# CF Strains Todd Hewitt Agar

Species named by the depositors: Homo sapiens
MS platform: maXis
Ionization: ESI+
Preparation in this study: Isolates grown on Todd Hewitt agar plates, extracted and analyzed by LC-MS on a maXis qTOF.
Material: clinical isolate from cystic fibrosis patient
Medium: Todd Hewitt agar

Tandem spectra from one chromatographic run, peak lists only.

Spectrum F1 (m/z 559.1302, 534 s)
559.1341   100.0
557.3168   7.9
373.0998   7.6
357.0936   8.5
357.0666   7.5
356.0679   7.9
331.8072   7.2
301.0563   9.5
298.0681   7.2
223.0623   8.5
215.0926   7.7
193.0937   7.4
167.1176   6.8
162.9093   8.9

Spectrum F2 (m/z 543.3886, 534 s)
543.3846   100.0
541.3713   8.8
434.3028   7.0
313.2162   10.4
287.2304   7.0
236.1055   8.3
209.1860   11.9
184.8945   10.2
163.1555   8.5
155.0693   6.1
135.1132   12.5
115.0835   7.4
87.0511   6.7
82.9073   7.7

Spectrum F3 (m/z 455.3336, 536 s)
455.3332   100.0
449.1510   9.9
433.4165   5.6
414.2683   7.0
411.1949   7.5
410.7637   5.6
372.2208   9.0
369.2543   7.5
337.2682   9.7
291.1856   6.8
279.1581   9.9
252.9754   7.8
248.1704   7.7
140.0704   11.4

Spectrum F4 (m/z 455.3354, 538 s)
455.3331   100.0
413.2539   5.2
402.3748   5.8
372.1752   8.7
301.2058   5.3
288.1477   7.9
279.2017   6.2
277.9939   6.9
176.0627   14.5
174.9899   6.9
155.0125   6.8
141.8738   5.6
119.0925   6.8
95.0882   7.6

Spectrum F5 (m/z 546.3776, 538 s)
546.3789   100.0
543.3959   22.7
435.2512   17.6
434.7549   15.0
434.2487   44.9
336.1779   17.9
335.9556   15.9
321.1148   14.7
276.1593   16.2
225.0785   14.7
216.1231   16.7
165.1167   17.9
162.1340   14.5
137.1405   17.2

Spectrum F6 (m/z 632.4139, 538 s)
632.4138   100.0
630.4249   16.8
630.3972   33.8
576.3867   17.6
573.3967   38.8
572.3866   36.3
554.4143   16.4
521.2831   21.8
520.3008   18.7
461.2648   23.5
460.2671   32.5
301.2102   59.5
251.0917   17.8
244.1349   20.5

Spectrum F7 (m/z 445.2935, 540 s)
445.2939   100.0
443.3442   9.2
443.2779   10.6
442.4487   7.8
412.2873   7.8
389.2291   8.9
333.1667   15.5
297.2385   7.7
253.0866   8.6
209.1144   8.1
197.1508   8.6
191.0249   9.3
166.9857   9.4
88.9563   8.1

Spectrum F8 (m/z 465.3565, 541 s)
465.3556   100.0
463.3004   4.8
395.6641   4.7
353.2310   7.6
319.1835   5.0
318.3175   5.2
307.2107   7.9
287.1700   4.6
232.1321   5.3
219.1056   5.3
149.1003   5.7
110.1094   5.3
92.1131   7.4
80.9498   4.8

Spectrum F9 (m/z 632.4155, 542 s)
632.4149   100.0
630.4103   19.9
629.4118   18.9
573.3943   24.4
572.3960   28.7
520.2901   20.1
516.3396   13.6
463.2286   18.1
460.2656   26.6
388.1279   17.9
302.2219   30.3
301.2096   20.7
248.1426   13.8
147.0899   18.9

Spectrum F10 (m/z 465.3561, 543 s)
465.3557   100.0
354.1703   3.4
353.2341   7.6
306.2022   3.4
258.1782   3.4
211.1372   3.9
211.0073   3.4
191.1077   5.4
190.1247   3.2
183.1131   3.4
151.1608   3.9
149.0966   4.7
117.0491   3.6
111.0962   3.4

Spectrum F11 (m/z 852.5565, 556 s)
834.5361   13.5
794.5128   12.2
685.4564   13.5
552.5295   12.5
551.5008   27.2
550.4960   21.6
549.4904   100.0
548.6113   11.6
299.2604   12.0
271.9647   11.6
220.0363   12.0
166.0990   14.3
153.1224   12.2
146.9814   12.2

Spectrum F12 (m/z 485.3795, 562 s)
485.3807   100.0
483.3820   14.0
340.8475   12.4
325.2846   12.4
284.8226   11.5
255.8987   13.1
216.9299   16.4
193.0435   11.3
184.8903   23.0
177.0095   15.1
147.1184   15.8
135.0834   13.1
121.1007   12.4
97.0989   11.9

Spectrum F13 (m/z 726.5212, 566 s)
688.4615   6.5
687.4406   7.5
686.4393   35.4
685.4354   100.0
273.7114   6.1
273.1987   6.0
244.1653   9.8
233.1755   11.7
216.1405   6.0
186.1247   7.9
175.1332   9.4
166.1272   6.2
120.1011   6.2
117.0905   7.3

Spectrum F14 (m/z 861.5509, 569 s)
693.3624   20.7
675.3404   21.4
637.2979   22.8
619.2903   15.3
582.2441   18.7
581.2336   19.8
563.2595   18.7
563.2237   22.8
528.3036   39.9
527.2966   50.1
471.2387   70.8
416.1846   35.8
415.1753   100.0
132.8627   18.2

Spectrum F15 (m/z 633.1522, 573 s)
633.1471   100.0
631.4020   60.9
630.3984   17.9
572.4003   20.7
478.3177   18.4
403.3122   15.1
335.2234   15.8
302.0557   22.3
293.1743   16.7
284.8165   16.1
223.0661   21.6
211.0985   16.3
205.1232   27.2
184.8873   16.3

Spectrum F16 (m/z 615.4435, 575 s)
615.4423   100.0
613.3342   8.2
611.9165   5.3
588.8922   5.5
575.4097   5.6
382.2281   6.8
326.1603   11.2
290.8226   5.6
289.1942   5.6
257.1948   5.0
206.8863   5.1
201.1141   5.4
177.1176   6.1
133.0850   5.8

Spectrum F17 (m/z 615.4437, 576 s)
615.4426   100.0
613.3515   11.9
527.3740   10.3
447.3497   11.6
443.3015   9.6
440.2972   10.4
439.0217   13.7
405.2026   9.6
327.2061   9.1
282.3024   10.8
197.0975   9.3
184.8900   14.7
136.1226   10.6
136.0831   9.1

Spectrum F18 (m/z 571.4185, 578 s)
571.4179   100.0
569.3253   17.4
497.2876   11.1
495.3700   11.4
402.9243   11.6
371.2354   10.6
297.1143   10.2
225.1101   9.9
221.1134   13.5
219.1756   10.6
207.1093   10.1
205.1200   18.3
163.0766   14.7
91.9031   11.4

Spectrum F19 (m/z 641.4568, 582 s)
641.4527   85.8
639.4261   52.7
584.3984   20.8
526.3849   22.6
478.3188   21.6
477.3187   94.0
392.2753   20.8
298.1660   53.1
280.1555   100.0
262.1408   34.3
260.1337   21.2
234.1475   30.5
218.1571   20.4
216.1373   19.4

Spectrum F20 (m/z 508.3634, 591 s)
505.3638   6.5
505.3309   7.2
505.2505   7.3
417.2963   6.9
307.7971   6.5
289.7964   7.0
150.0323   18.0
149.0238   100.0
119.0858   9.3
118.0884   16.0
111.1191   8.4
111.0457   8.6
109.1082   9.0
103.0504   9.4

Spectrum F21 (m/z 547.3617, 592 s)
434.3190   10.4
433.7061   12.5
414.2683   54.4
413.2657   100.0
305.1292   11.2
301.1396   36.6
293.1666   10.4
289.1605   10.0
230.1248   9.6
227.2060   14.1
159.0880   12.3
158.0895   28.0
157.0834   78.8
90.9793   11.6

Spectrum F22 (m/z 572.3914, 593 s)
572.3927   100.0
570.4293   19.4
569.4373   15.6
512.3743   26.8
460.2720   72.6
459.3059   15.8
288.1279   25.2
266.1348   62.3
248.1278   47.8
238.1456   15.6
220.1277   15.6
218.9196   15.8
202.1247   27.9
110.0653   18.8

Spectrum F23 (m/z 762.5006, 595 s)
762.5057   100.0
759.5598   16.0
718.5109   14.6
417.2465   16.6
415.2146   16.2
413.2719   19.7
396.1767   15.0
284.8123   14.6
229.1724   15.6
216.9414   14.3
185.0741   19.9
184.0729   92.2
167.9800   17.4
90.9834   15.0

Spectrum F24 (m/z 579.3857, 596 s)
579.3856   100.0
577.4406   11.2
577.3734   38.3
467.2610   16.4
465.2369   14.3
348.0343   9.1
261.1790   10.0
246.2726   9.8
227.1337   9.4
193.0880   8.9
184.8896   9.1
137.1004   8.7
99.1032   8.7
87.0464   10.3

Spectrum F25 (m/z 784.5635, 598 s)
332.2381   39.8
302.2087   55.2
244.1678   33.3
235.1887   34.3
234.1959   39.3
233.1847   48.8
229.1369   38.8
215.1445   100.0
186.1238   70.2
175.1344   62.2
148.1234   35.8
139.0700   37.8
117.0919   56.2
115.0787   35.3

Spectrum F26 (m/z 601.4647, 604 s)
601.4666   100.0
599.4578   11.7
546.4521   9.7
471.3085   11.9
417.7957   10.0
346.7861   10.5
322.1696   12.1
312.1825   14.1
240.0916   11.0
233.1777   9.2
203.0612   9.3
146.9185   13.4
132.1122   9.8
93.9343   9.8

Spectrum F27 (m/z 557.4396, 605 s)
557.4415   100.0
555.2527   6.9
536.4572   3.5
515.4681   3.6
496.3673   3.5
457.2894   7.1
448.2758   4.0
373.8032   4.2
351.2993   3.9
281.0084   3.6
240.2277   3.8
184.8848   3.8
132.0531   3.5
124.0835   3.9

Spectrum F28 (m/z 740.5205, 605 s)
740.5251   50.2
737.4803   17.9
736.4847   45.5
698.4966   29.7
697.4763   20.9
600.5087   25.4
599.5032   68.2
578.5235   19.2
577.5182   47.4
491.3488   17.7
265.2552   25.9
164.0094   100.0
120.9668   62.8
85.1047   20.5

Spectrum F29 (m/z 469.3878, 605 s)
469.3879   100.0
467.3560   11.1
467.3173   4.6
466.3637   3.6
312.8412   3.5
302.8305   3.9
272.3321   3.7
263.1756   3.7
246.2142   5.4
218.1620   4.0
198.9665   3.5
175.1136   3.6
165.1270   4.9
107.9714   5.7

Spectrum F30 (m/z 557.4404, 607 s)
557.4383   100.0
555.4366   10.8
554.8824   9.5
554.3772   9.0
471.3438   7.0
469.3218   8.3
448.2798   7.5
438.5224   7.0
360.2229   7.7
327.1346   7.3
277.1460   8.7
275.9988   7.1
199.1094   7.4
109.1000   8.2

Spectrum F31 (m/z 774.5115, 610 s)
774.5113   100.0
772.4993   11.8
771.5012   3.7
770.5031   4.4
714.4972   11.6
634.8768   4.4
545.3052   3.7
426.2714   4.1
334.1645   10.1
297.1318   6.8
295.1174   4.6
288.1597   4.0
259.1595   4.2
197.0834   5.7

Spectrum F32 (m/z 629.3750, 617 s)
629.3743   100.0
627.6039   14.3
627.4911   12.4
627.4403   21.8
626.9136   14.3
570.4196   12.9
522.3149   12.4
517.3655   12.4
472.3630   13.3
432.2403   37.3
317.1466   13.1
181.9422   13.9
176.0671   12.6
87.0486   11.6

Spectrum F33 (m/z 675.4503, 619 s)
675.4526   100.0
673.5276   30.3
672.4322   29.5
613.4915   37.8
574.8553   26.0
345.1805   36.2
244.1711   25.2
215.1682   25.2
206.1402   25.2
203.1315   31.9
166.1237   28.7
159.1426   28.3
157.1231   26.0
101.0880   25.2

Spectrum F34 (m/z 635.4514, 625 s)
635.4520   100.0
633.4373   81.9
531.4005   15.1
523.3210   17.4
521.3149   21.4
475.7701   12.2
393.1920   24.4
340.8969   17.4
185.1014   17.2
181.0854   12.9
175.0349   14.7
162.9047   13.3
158.0845   15.3
145.9135   12.4

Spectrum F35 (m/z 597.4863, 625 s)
597.4883   38.4
595.4490   38.9
595.3809   43.8
490.3133   45.9
489.3053   38.9
488.3052   86.5
338.1931   36.8
264.1245   100.0
262.1050   55.7
192.1443   42.7
177.0914   61.1
144.0799   42.2
133.0878   40.6
58.0192   42.2

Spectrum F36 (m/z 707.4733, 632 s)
707.4722   100.0
705.4807   18.1
705.4426   16.8
704.9667   22.1
663.4490   32.9
646.4617   17.2
624.4709   15.9
607.3861   14.5
594.3894   13.7
553.2432   13.0
549.4911   13.2
290.1853   12.7
160.9485   12.8
115.0806   14.1

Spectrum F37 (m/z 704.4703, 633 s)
704.4685   47.7
702.5074   79.6
701.5033   100.0
653.7675   13.2
575.3853   13.4
464.7023   13.0
345.1773   15.6
271.0860   13.2
229.1455   14.4
215.1638   14.2
206.1418   13.2
184.0700   16.9
177.1146   13.0
159.1428   12.8

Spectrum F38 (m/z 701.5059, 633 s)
701.5070   100.0
699.4446   18.4
698.9382   18.6
631.4594   13.7
590.4172   15.2
582.2557   13.5
573.4082   13.9
561.5410   13.5
559.5309   13.7
459.3337   20.3
359.2304   12.5
174.0519   12.7
157.1247   24.2
119.0878   12.3

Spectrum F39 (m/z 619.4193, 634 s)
619.4193   100.0
617.4542   18.8
616.5981   17.4
507.2919   40.8
455.0044   13.0
451.5255   11.0
424.3097   14.8
421.2645   11.3
395.1606   11.8
381.3150   12.5
378.1578   11.3
298.2667   11.8
285.0307   11.0
132.1006   15.1

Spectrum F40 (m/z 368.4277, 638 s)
368.4282   100.0
324.3224   19.8
319.1422   10.7
286.1749   10.5
228.0621   9.7
200.9180   11.8
186.1961   10.1
185.1749   13.7
184.9774   11.8
184.8909   10.1
183.1866   10.1
174.1029   14.7
148.0008   10.1
141.0918   9.9

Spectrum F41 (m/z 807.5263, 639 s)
807.5322   100.0
738.4698   13.4
736.4778   20.8
388.2505   13.6
381.0417   14.5
317.3792   13.8
311.1009   13.6
267.1092   15.2
262.1550   14.0
242.8731   13.1
206.1503   17.0
175.0378   13.4
160.0479   13.1
112.1214   15.8

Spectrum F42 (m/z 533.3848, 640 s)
533.3823   25.6
531.8550   11.2
531.4352   16.1
531.3840   27.9
421.2645   10.1
318.8045   11.7
282.2805   100.0
281.2902   26.0
269.1731   10.1
256.0433   10.6
209.1236   10.1
175.0342   10.4
158.9658   10.4
125.1379   12.5

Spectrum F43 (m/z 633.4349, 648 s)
633.4375   100.0
580.3671   11.8
563.4621   14.2
522.3109   22.6
521.3129   49.4
451.0542   15.0
392.1648   12.6
297.0125   13.6
271.1199   12.0
223.0576   12.6
190.8959   12.4
158.9644   18.3
122.9414   13.6
116.0662   13.8

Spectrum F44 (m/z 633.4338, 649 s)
633.4352   100.0
631.5125   9.4
631.4042   6.5
612.6896   5.9
523.3259   8.5
521.3129   36.4
417.2154   5.9
409.2103   5.7
409.1752   9.5
300.3170   7.2
207.9889   7.2
207.1039   5.7
175.0371   5.7
90.9775   6.0

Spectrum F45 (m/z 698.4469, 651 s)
695.5825   58.8
645.3631   55.3
633.4263   56.2
583.7225   60.5
566.5806   68.4
533.3341   57.0
523.4653   62.3
264.3178   57.9
226.9570   69.3
215.1389   57.9
200.1222   57.9
191.9074   55.3
190.9008   100.0
157.1006   61.4

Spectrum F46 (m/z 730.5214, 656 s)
730.5201   100.0
728.8165   14.6
728.5015   30.8
727.9698   19.7
727.4654   16.1
687.4218   10.6
618.3870   14.5
617.3962   11.5
616.3759   12.6
247.1470   10.5
237.0737   13.8
199.2351   11.2
184.0751   28.5
158.9648   10.9

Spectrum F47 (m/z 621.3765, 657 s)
621.3815   9.1
619.4402   20.7
619.3687   43.4
573.3492   17.5
555.3942   24.5
554.3889   18.4
553.3857   43.7
346.9041   8.8
337.9543   9.7
324.2814   10.0
314.1848   13.5
313.1802   100.0
263.1968   16.7
89.0612   11.0

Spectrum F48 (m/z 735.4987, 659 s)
735.4944   100.0
733.9819   14.1
733.4847   62.6
732.5247   16.8
731.5215   18.7
675.4723   17.0
673.4626   12.3
597.4905   17.0
293.1711   19.2
279.0780   14.4
257.1009   20.2
239.0913   42.5
226.9499   18.6
164.0101   36.2

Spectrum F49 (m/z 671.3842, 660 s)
671.3842   100.0
669.0898   11.8
646.4284   14.6
468.2102   11.6
447.2229   13.2
355.0828   11.6
313.1770   12.3
309.1619   13.1
266.9842   11.4
193.0546   11.2
191.1809   11.4
182.9836   10.8
97.1048   11.6
95.9915   13.2

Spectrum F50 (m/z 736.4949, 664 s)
734.4740   91.8
733.4767   70.2
695.4631   48.2
621.3475   28.1
599.4958   42.1
598.4838   34.2
597.4836   62.6
577.5167   33.1
575.5018   28.4
413.2066   42.1
301.2081   38.5
299.9814   30.9
239.0919   42.8
164.0076   100.0

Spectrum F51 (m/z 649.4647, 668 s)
649.4650   100.0
647.4489   44.2
539.3463   3.6
538.3441   6.5
537.3381   16.5
535.3209   8.6
229.0737   3.5
215.0850   4.5
214.0770   3.5
213.0752   14.1
195.0643   3.3
193.0490   4.9
167.0777   3.5
139.0765   4.4

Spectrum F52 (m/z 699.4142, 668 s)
699.4145   100.0
696.6280   3.2
678.4274   3.2
533.0353   2.7
325.8729   3.0
322.2050   2.7
309.1898   2.7
226.9497   3.5
193.0214   2.6
175.0357   3.7
173.1535   2.9
157.1230   4.2
134.0176   2.5
116.0786   2.6

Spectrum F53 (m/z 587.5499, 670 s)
587.5501   100.0
578.5334   6.4
521.3700   7.1
485.3169   7.2
482.2780   8.2
384.8917   6.7
240.1505   7.3
226.9579   6.3
177.1264   6.4
176.0684   8.0
175.0319   7.3
162.0656   7.8
158.9677   6.5
135.0094   6.4

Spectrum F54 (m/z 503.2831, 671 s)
503.2818   100.0
501.4236   11.9
501.3452   14.6
460.3299   9.0
457.2823   21.2
443.3352   8.9
421.2042   8.7
396.9816   9.3
181.1144   8.3
176.0777   12.9
162.0630   9.3
155.9718   9.9
147.0223   8.6
90.9775   9.5

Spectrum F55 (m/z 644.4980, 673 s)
641.9114   15.6
641.4106   16.1
589.3267   15.8
535.3223   100.0
530.2629   17.9
423.2010   22.0
391.2828   51.1
373.1226   15.1
242.1074   17.9
231.0857   20.9
226.9552   21.1
213.0731   82.6
175.0328   15.1
132.1008   16.1

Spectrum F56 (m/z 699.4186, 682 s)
699.4211   100.0
697.4886   14.4
696.2094   14.2
654.4528   14.6
533.3506   14.4
487.2563   13.9
418.9526   14.2
295.9486   14.2
239.0866   14.2
229.1559   18.1
226.9493   16.1
158.9658   15.0
90.9797   16.1
87.0440   13.9

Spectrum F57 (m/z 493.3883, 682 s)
493.3926   100.0
490.4286   12.3
451.4005   10.9
382.2675   19.3
381.2609   91.2
359.3448   10.7
341.1609   11.2
314.8726   10.9
312.8124   11.6
269.1351   27.2
197.0226   11.4
162.0785   12.8
162.0516   10.9
90.9795   10.6

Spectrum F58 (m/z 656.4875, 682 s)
656.4915   100.0
632.6162   9.4
547.3709   9.8
546.3773   30.8
545.3739   9.5
544.3651   37.5
438.6937   9.7
433.2419   11.8
432.2346   9.5
352.8021   10.8
264.1236   9.8
225.0753   13.1
216.9232   10.3
197.0784   12.2

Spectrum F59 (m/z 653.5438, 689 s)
546.3744   22.5
544.3580   55.8
461.1635   19.5
311.0090   24.7
282.1339   27.9
266.1296   19.0
265.1267   23.9
264.1215   100.0
236.1275   23.3
225.0734   26.6
218.1165   33.9
192.1380   42.8
190.1205   32.5
165.1284   25.5

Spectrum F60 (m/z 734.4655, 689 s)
734.4677   100.0
731.5333   16.6
695.4431   20.1
693.0285   14.4
684.5661   16.9
443.1485   13.4
395.9818   13.9
375.2280   13.6
345.1778   24.8
281.1798   14.4
259.9235   13.4
216.9203   14.1
123.9564   15.6
118.0829   13.9

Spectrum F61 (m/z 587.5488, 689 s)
587.5493   100.0
514.0150   7.8
424.3143   9.0
327.0119   7.4
284.8264   9.0
256.9117   7.8
216.9266   10.8
175.0343   8.4
163.0031   8.6
162.0224   8.8
161.0168   7.4
158.9625   11.7
105.0661   7.8
89.0612   8.9

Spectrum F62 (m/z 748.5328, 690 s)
748.5307   100.0
746.5416   31.9
745.5545   26.2
744.5431   56.8
703.4030   29.6
702.4002   62.7
689.5161   34.8
688.5105   58.8
666.5391   44.9
619.3583   22.7
412.8614   26.7
407.1696   18.0
322.2125   18.0
216.9205   20.0

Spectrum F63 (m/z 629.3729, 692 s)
629.3747   100.0
616.7498   3.8
551.3513   3.9
516.1304   3.6
371.1779   3.5
310.3165   3.9
297.2136   3.5
290.9648   3.8
226.9523   5.5
200.9646   4.4
177.0651   3.4
158.9649   5.5
151.0432   3.4
90.9754   3.7

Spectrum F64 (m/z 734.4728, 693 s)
734.4695   100.0
732.9281   13.3
732.5621   16.6
732.5245   14.2
597.4947   14.2
518.9569   13.1
475.3216   18.5
345.1722   25.3
288.1926   30.2
286.1741   16.6
284.9167   12.9
226.9503   16.4
164.0084   17.2
130.0886   15.2

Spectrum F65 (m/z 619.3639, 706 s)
619.3622   100.0
617.4431   9.6
594.9181   9.6
577.3375   13.0
574.3657   17.8
573.3513   12.6
559.3763   11.1
445.2661   9.8
438.2925   12.2
410.2679   11.1
340.7083   11.3
156.1354   8.0
137.0912   14.8
130.1612   10.2

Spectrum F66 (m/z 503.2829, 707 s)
503.2795   100.0
458.3040   16.0
457.2782   27.0
444.3607   12.6
399.2462   12.8
361.8995   12.6
325.0806   11.9
309.1307   9.9
266.0660   10.6
261.0830   15.1
252.8710   11.9
226.9543   11.5
177.0732   10.1
106.9696   10.4

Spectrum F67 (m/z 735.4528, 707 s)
733.5269   75.3
695.4730   100.0
597.4792   64.9
591.6545   58.7
578.5087   60.8
576.4976   59.8
575.4936   89.7
487.2495   68.0
480.2393   83.5
233.1898   68.0
231.1362   70.1
184.0744   66.0
167.9808   73.2
164.0046   57.7

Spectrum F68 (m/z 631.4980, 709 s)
629.4325   18.3
629.0914   11.5
609.0606   12.1
587.4332   27.1
586.4402   41.4
532.3775   14.8
531.3854   12.8
530.3781   100.0
475.3891   14.8
475.3155   20.1
474.4057   13.2
474.3201   41.4
418.2540   15.9
124.0948   15.6

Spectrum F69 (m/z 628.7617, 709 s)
589.5077   14.5
587.4429   33.0
586.4409   100.0
560.9930   11.7
531.3828   16.3
530.3832   18.5
409.7708   13.9
343.9614   10.6
291.2173   10.2
264.1833   10.7
244.1683   10.6
215.1399   12.4
176.1361   17.8
101.0627   11.9

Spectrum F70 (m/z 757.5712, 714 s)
757.5750   100.0
754.5345   8.5
645.4440   16.5
538.3380   14.0
520.2549   8.3
420.8828   8.8
359.2206   8.0
354.8970   8.3
318.2080   9.1
281.1120   8.8
281.0520   8.8
170.9612   8.5
161.0201   8.1
158.9672   9.1

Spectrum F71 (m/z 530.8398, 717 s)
463.1956   10.9
395.8214   10.7
252.8742   10.2
230.9851   10.9
227.0022   13.5
226.9515   100.0
226.8495   10.9
193.0907   11.2
191.9295   11.6
158.9634   23.3
134.0224   10.9
123.1174   11.1
107.9753   11.6
90.9803   23.1

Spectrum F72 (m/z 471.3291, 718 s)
471.3277   100.0
432.8509   13.9
427.2073   14.8
405.1556   10.7
343.1172   10.7
266.9918   16.3
231.0644   11.4
226.9490   11.7
219.0617   10.0
218.1153   13.1
202.0122   18.0
194.1590   17.3
162.0076   13.1
115.1131   15.3

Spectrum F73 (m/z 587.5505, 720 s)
587.5512   100.0
585.5295   10.8
476.3045   10.4
474.3094   13.5
418.2459   20.7
383.6849   12.3
284.8219   10.6
226.9547   13.5
217.9313   11.3
216.8492   10.6
184.8988   13.2
158.9649   15.6
135.0063   12.6
108.0626   12.0

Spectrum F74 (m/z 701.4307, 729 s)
701.4308   100.0
698.9524   25.8
698.4463   22.3
675.9421   14.4
641.4000   15.5
490.8370   16.2
479.3112   17.5
329.2373   16.2
252.8933   14.0
226.9525   56.3
200.9479   14.2
192.9610   14.2
176.0616   26.4
158.9631   34.3

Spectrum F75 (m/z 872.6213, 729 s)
872.6193   100.0
870.6193   25.1
836.5580   10.7
813.6100   10.5
812.5953   12.0
748.9948   14.9
734.4694   11.1
565.4586   13.5
546.0203   12.5
538.8117   11.6
288.1980   11.6
260.9643   10.5
203.1378   18.8
72.0193   10.3

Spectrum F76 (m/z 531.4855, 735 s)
531.4833   100.0
529.3954   13.6
510.8104   10.1
485.1407   9.8
463.1909   10.8
260.2483   12.0
226.9514   16.8
189.1496   9.1
176.0632   15.5
161.0141   9.4
158.9678   38.2
136.0852   12.6
104.0090   9.1
90.9761   19.5

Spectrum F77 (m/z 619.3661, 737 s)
619.3663   100.0
617.4904   13.9
572.8136   17.6
484.9702   16.3
409.2700   15.3
395.0623   16.6
239.8901   19.1
219.9238   13.4
195.2096   14.1
184.8927   17.3
182.9729   14.1
176.0667   13.6
162.0577   13.9
110.0966   15.3

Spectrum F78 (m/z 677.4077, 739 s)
677.4081   100.0
675.5531   15.0
500.9704   14.3
475.2966   12.8
407.1339   12.8
342.7926   12.2
328.7076   12.0
283.0479   13.5
268.8395   13.0
261.0769   13.5
256.0678   12.4
200.9481   20.9
175.0319   12.0
135.0070   17.9

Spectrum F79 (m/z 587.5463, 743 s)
587.5478   100.0
584.8907   18.9
572.9951   10.2
460.3723   10.4
460.3316   11.2
316.9460   11.4
250.9655   11.4
247.9795   9.8
245.0020   10.2
244.1315   11.4
226.9528   28.5
216.9212   17.7
148.9350   12.0
90.9785   11.4

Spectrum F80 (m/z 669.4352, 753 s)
669.4407   100.0
647.7573   15.6
646.4147   15.3
417.2341   18.4
400.2306   18.4
332.9802   18.2
325.9549   15.8
295.0750   17.7
272.9709   15.6
230.0398   16.6
226.9505   36.4
220.1710   17.9
211.0583   14.6
158.9666   17.7

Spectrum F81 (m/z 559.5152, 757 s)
559.5146   100.0
515.3174   9.8
515.2775   9.5
471.3174   9.7
457.2850   17.4
384.2598   12.1
286.9979   10.2
257.0388   9.5
226.9495   19.2
216.9225   17.9
158.9649   22.4
154.1448   11.3
91.0116   12.3
90.9769   20.2

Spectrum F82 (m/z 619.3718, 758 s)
619.3691   100.0
617.5387   19.0
616.5767   31.8
573.3618   18.4
553.4218   20.2
476.0333   18.1
351.9623   19.9
282.8872   18.1
190.9724   21.4
176.0658   37.1
162.0493   20.2
157.8817   21.7
157.1108   19.3
91.9870   25.2

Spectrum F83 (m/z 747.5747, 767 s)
747.5815   100.0
745.5576   34.2
744.4329   11.3
725.4792   13.9
721.5491   10.4
636.4616   13.6
603.5281   9.9
538.4026   18.4
537.4013   16.2
531.4410   10.2
344.8645   11.0
276.2500   11.9
186.1222   13.0
107.9672   12.3

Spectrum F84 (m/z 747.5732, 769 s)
747.5769   100.0
745.6370   10.8
745.5462   15.5
745.2137   10.6
744.4866   10.6
677.4218   9.4
635.4464   15.1
593.3397   11.0
538.4037   10.8
524.3247   9.8
409.2104   13.0
386.4416   9.8
239.7502   14.3
234.1748   10.2

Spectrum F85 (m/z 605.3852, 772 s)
603.4105   16.3
603.2787   10.6
543.5756   8.5
539.4008   12.2
538.3991   34.4
537.3938   100.0
533.5463   9.6
513.3578   10.0
417.1425   11.7
412.0141   13.0
394.6562   10.2
369.2395   11.1
311.2915   10.7
247.1133   10.2

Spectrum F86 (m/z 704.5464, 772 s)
695.7358   45.6
663.4932   47.8
592.3801   68.4
591.3976   62.5
462.2843   82.4
434.2954   76.5
380.2686   64.0
350.1597   70.6
312.0215   44.8
286.1424   100.0
263.1271   45.6
239.2180   56.6
190.1303   50.7
120.8540   55.2

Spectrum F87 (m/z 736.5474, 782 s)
734.4806   100.0
734.3488   26.7
695.4639   27.1
664.4557   33.8
663.4518   52.9
607.3850   29.3
599.5082   54.7
575.5278   31.6
508.7176   27.1
496.2732   46.7
460.9590   31.1
226.9542   71.1
217.0806   29.3
164.0106   41.8

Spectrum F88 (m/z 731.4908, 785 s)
706.5621   2.5
705.4600   2.9
704.4606   5.5
689.4438   10.7
688.5488   2.4
688.4440   29.7
687.4419   94.7
687.2325   2.7
686.4394   100.0
685.4951   3.1
685.4316   6.9
663.4523   3.3
530.8624   2.6
135.8674   2.5

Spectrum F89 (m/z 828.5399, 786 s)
762.4971   43.7
761.4987   21.9
760.4845   24.6
685.4407   20.7
666.8757   15.6
607.3933   19.5
537.4015   15.3
420.8822   24.6
366.9085   15.6
167.0931   25.8
166.0973   100.0
165.1137   33.5
162.1108   15.6
124.0883   44.7

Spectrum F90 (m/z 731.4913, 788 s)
727.9729   5.7
689.4493   5.9
688.5992   3.9
688.4446   33.6
687.6152   3.7
687.4438   92.2
686.4409   100.0
685.4345   8.4
607.3906   4.4
430.9109   3.6
359.2198   4.5
243.9453   3.6
226.9517   6.3
167.9789   3.9

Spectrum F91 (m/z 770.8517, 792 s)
737.8301   9.8
566.8925   11.2
431.0142   9.3
430.9109   24.1
364.9470   9.8
362.9249   44.6
294.9422   24.3
228.9532   10.1
226.9517   100.0
216.9225   20.0
158.9645   34.0
110.0694   10.7
108.0808   10.2
90.9782   9.3

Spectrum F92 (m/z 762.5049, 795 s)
762.5033   100.0
760.4747   18.2
682.0097   16.6
553.3298   15.7
480.2587   15.0
421.9071   15.9
420.8861   21.9
362.9256   17.1
226.9517   49.2
216.9180   23.2
184.0750   23.0
167.9803   17.3
158.9625   16.6
122.0503   15.3

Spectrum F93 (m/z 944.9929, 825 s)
944.9867   98.2
796.7498   50.0
796.3121   72.3
766.0657   87.5
738.2239   52.7
733.4623   50.9
730.1605   57.2
703.7443   50.0
674.9196   59.8
654.1452   50.9
537.3410   51.8
485.7286   59.8
436.4142   50.9
234.9450   100.0
